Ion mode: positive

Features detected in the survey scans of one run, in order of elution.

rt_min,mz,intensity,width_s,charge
5.01,671.195,3.2e1,4,-
5.01,577.146,3.2e1,5,-
5.01,515.187,2.1e1,4,-
5.04,738.100,2.7e1,4,-
5.04,594.262,2.6e1,7,-
5.06,569.306,2.9e1,3,-
5.06,159.966,2.1e1,3,-
5.07,115.962,1.9e1,7,-
5.07,140.957,9.3e0,3,-
5.08,112.957,1.8e1,12,-
5.09,112.014,2.5e1,16,-
5.12,171.994,1.8e1,7,-
5.12,100.507,1.8e1,16,-
5.12,169.980,1.5e1,6,-
5.12,741.200,5.5e1,3,-
5.12,317.026,3.3e1,6,-
5.13,552.258,3.1e1,5,-
5.14,391.283,1.0e1,4,-
5.15,801.225,6.3e1,4,-
5.16,639.195,4.6e1,4,-
5.16,145.929,2.0e1,3,-
5.16,117.934,1.2e1,6,-
5.17,594.274,1.8e1,4,-
5.21,186.959,5.9e1,5,-
5.22,145.929,1.6e1,5,-
5.22,149.953,1.3e1,5,-
5.23,209.152,1.5e1,4,-
5.23,139.987,1.2e1,9,-
5.23,115.965,2.5e1,7,-
5.24,105.035,2.5e1,3,-
5.24,110.019,2.5e1,6,-
5.25,892.181,2.1e1,4,-
5.26,550.247,2.9e1,2,-
5.26,112.017,2.5e1,6,-
5.26,100.505,1.6e1,3,-
5.29,829.181,4.6e1,5,-
5.29,590.085,3.3e1,4,-
5.29,169.977,1.8e1,5,-
5.29,143.957,1.4e1,4,-
5.29,830.170,1.9e1,4,-
5.29,629.106,1.5e1,2,-
5.30,592.055,6.3e1,4,1
5.30,633.078,3.1e1,3,-
5.30,988.251,2.9e1,3,-
5.31,215.184,6.0e1,3,-
5.31,522.247,3.7e1,5,-
5.31,1007.233,2.4e1,3,-
5.31,526.136,1.4e1,3,-
5.31,587.072,1.0e1,3,-
5.33,241.881,1.1e1,4,-
5.35,845.200,5.3e1,4,-
5.36,191.139,2.8e1,3,-
5.36,154.994,2.1e1,7,-
5.36,133.105,2.0e1,5,-
5.36,465.216,1.0e1,6,-
5.38,142.967,1.1e1,10,-
5.39,835.264,2.3e1,4,-
5.39,111.523,9.3e0,3,-
5.40,111.981,1.9e1,5,-
5.40,141.959,5.8e1,9,-
5.42,521.241,1.5e1,5,-
5.44,111.518,9.7e0,6,-
5.45,112.015,2.9e1,11,-
5.45,112.960,2.0e1,13,-
5.46,115.966,1.5e1,3,-
5.46,117.935,1.4e1,7,-
5.46,392.265,1.0e1,4,-
5.48,491.109,2.3e1,4,-
5.48,171.993,1.9e1,14,-
5.49,169.979,3.3e1,5,-
5.51,186.953,4.9e1,5,-
5.52,771.215,4.1e1,4,-
5.54,515.156,5.3e1,5,-
5.54,100.508,2.2e1,21,-
5.54,755.276,1.2e1,3,-
5.56,159.966,1.8e1,7,-
5.60,102.086,1.0e1,4,-
5.61,111.985,2.8e1,7,-
5.62,216.194,1.1e1,4,-
5.62,157.999,1.2e1,4,-
5.64,719.223,5.0e1,4,-
5.64,114.971,1.5e1,7,-
5.65,171.993,2.5e1,9,-
5.66,186.957,6.2e1,53,-
5.68,405.117,1.1e1,5,-
5.69,115.967,2.1e1,8,-
5.70,141.959,6.5e1,12,-
5.70,493.126,2.0e1,7,-
5.70,169.980,1.7e1,6,-
5.71,159.963,1.7e1,4,-
5.72,145.927,1.7e1,7,-
5.72,139.987,1.4e1,8,-
5.73,711.188,2.1e1,4,-
5.74,100.510,1.5e1,5,-
5.76,771.202,4.8e1,3,-
5.76,229.140,1.9e1,4,-
5.76,114.968,1.7e1,6,-
5.77,213.148,4.2e1,4,-
5.78,159.967,1.3e1,6,-
5.78,143.958,2.1e1,6,-
